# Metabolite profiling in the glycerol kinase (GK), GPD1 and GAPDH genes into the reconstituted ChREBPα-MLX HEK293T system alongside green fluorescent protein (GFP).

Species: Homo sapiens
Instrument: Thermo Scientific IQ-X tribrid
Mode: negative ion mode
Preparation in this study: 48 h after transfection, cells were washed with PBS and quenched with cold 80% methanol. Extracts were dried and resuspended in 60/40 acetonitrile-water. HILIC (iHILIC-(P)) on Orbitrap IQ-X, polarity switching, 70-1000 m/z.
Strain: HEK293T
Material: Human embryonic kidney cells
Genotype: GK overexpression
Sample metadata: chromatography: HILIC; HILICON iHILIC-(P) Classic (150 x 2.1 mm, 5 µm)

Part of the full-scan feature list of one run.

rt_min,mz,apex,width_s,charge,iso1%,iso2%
8.94,258.038,2.2e4,12,-,-,-
8.94,611.144,2.1e4,19,1,29,-
8.94,144.066,1.9e4,57,-,-,-
8.94,443.127,1.8e4,6,-,-,-
8.94,108.012,1.5e4,66,-,-,-
8.94,358.126,1.4e4,9,-,-,-
8.94,260.125,1.2e4,8,-,-,-
8.97,489.993,8.7e4,9,1,14,-
8.97,270.038,6.9e4,8,-,-,-
8.97,535.037,4.2e4,8,1,15,-
8.97,391.058,4.2e4,8,-,-,-
9.00,241.059,1.5e5,8,1,6,-
9.00,246.968,9.0e4,8,-,-,-
9.00,150.980,5.3e4,9,-,-,-
9.00,478.096,5.1e4,6,-,-,-
9.00,228.957,2.3e4,9,-,-,-
9.00,476.074,2.2e4,6,-,-,-
9.00,511.963,2.1e4,8,-,-,-
9.00,324.945,1.8e4,6,-,-,-
9.00,274.141,1.8e4,12,-,-,-
9.02,268.916,4.3e4,8,-,-,-
9.02,429.020,2.4e4,6,-,-,-
9.02,266.968,2.3e4,8,-,-,-
9.05,319.043,1.3e5,23,1,9,-
9.05,325.071,6.5e4,8,1,9,-
9.05,435.145,2.4e4,6,-,-,-
9.05,459.031,2.2e4,8,-,-,-
9.05,326.934,1.5e4,6,-,-,-
9.07,345.034,1.0e5,8,1,10,-
9.07,603.003,5.1e4,9,1,19,10
9.07,200.986,4.0e4,9,-,-,-
9.07,587.029,3.2e4,8,-,-,-
9.07,700.980,2.3e4,9,-,-,-
9.07,591.044,1.8e4,9,-,-,-
9.07,141.261,1.5e4,8,-,-,-
9.07,685.005,1.4e4,9,-,-,-
9.10,265.148,9.0e4,20,1,13,6
9.10,205.035,6.9e4,9,1,7,-
9.10,441.191,2.4e4,8,-,-,-
9.13,502.951,4.0e4,9,1,24,15
9.13,250.972,3.1e4,8,2,23,-
9.13,150.971,2.5e4,8,-,-,-
9.13,158.009,1.9e4,17,-,-,-
9.13,209.030,1.9e4,8,-,-,-
9.13,401.015,1.4e4,9,-,-,-
9.15,149.009,1.7e5,8,1,5,-
9.15,316.026,6.5e4,8,1,8,-
9.15,96.960,3.9e4,14,-,-,-
9.15,238.048,1.2e4,6,-,-,-
9.18,118.998,1.5e5,8,-,-,-
9.18,75.009,3.3e4,17,-,-,-
9.18,386.016,1.8e4,8,-,-,-
9.20,89.027,7.9e4,16,-,-,-
9.20,80.965,6.6e4,20,-,-,-
9.20,289.115,3.2e4,8,-,-,-
9.20,100.986,3.0e4,23,-,-,-
9.23,362.050,2.1e5,8,1,11,-
9.23,191.020,1.4e5,42,1,7,-
9.23,76.970,1.3e5,34,-,-,-
9.23,116.960,1.1e5,39,-,-,-
9.23,102.020,8.5e4,65,-,-,-
9.23,102.056,6.8e4,65,-,-,-
9.23,154.965,6.0e4,20,-,-,-
9.23,165.019,3.9e4,39,1,9,-
9.23,95.980,3.5e4,54,-,-,-
9.23,103.999,1.9e4,19,-,-,-
9.23,330.059,1.9e4,9,-,-,-
9.23,123.902,1.9e4,44,-,-,-
9.23,149.994,1.3e4,60,-,-,-
9.26,101.024,1.4e5,32,-,-,-
9.26,194.906,9.5e4,11,-,-,-
9.26,536.068,6.9e4,6,1,18,-
9.26,114.902,4.8e4,63,-,-,-
9.26,116.928,3.5e4,14,-,-,-
9.26,424.076,2.5e4,8,-,-,-
9.26,170.996,2.5e4,28,-,-,-
9.26,479.091,2.5e4,8,1,18,-
9.26,272.883,2.2e4,8,-,-,-
9.26,195.906,1.6e4,9,-,-,-
9.26,347.109,1.4e4,6,-,-,-
9.28,196.895,6.1e4,13,-,-,-
9.28,134.895,3.9e4,14,-,-,-
9.28,94.983,1.5e4,14,-,-,-
9.28,332.110,1.3e4,8,-,-,-
9.31,545.007,1.1e5,8,-,-,-
9.31,371.925,1.1e5,6,1,15,-
9.31,369.976,2.6e4,8,-,-,-
9.31,441.997,2.6e4,6,-,-,-
9.31,309.956,2.1e4,8,-,-,-
9.31,440.950,1.7e4,8,-,-,-
9.31,305.045,1.7e4,42,-,-,-
9.31,136.892,1.4e4,13,-,-,-
9.31,538.154,1.3e4,6,-,-,-
9.31,349.977,1.3e4,8,-,-,-
9.31,592.050,1.3e4,6,-,-,-
9.34,532.029,9.7e4,6,-,-,-
9.34,250.973,6.8e4,8,-,-,-
9.34,663.024,3.3e4,6,-,-,-
9.34,194.022,3.3e4,12,-,-,-
9.34,676.001,3.0e4,6,-,-,-
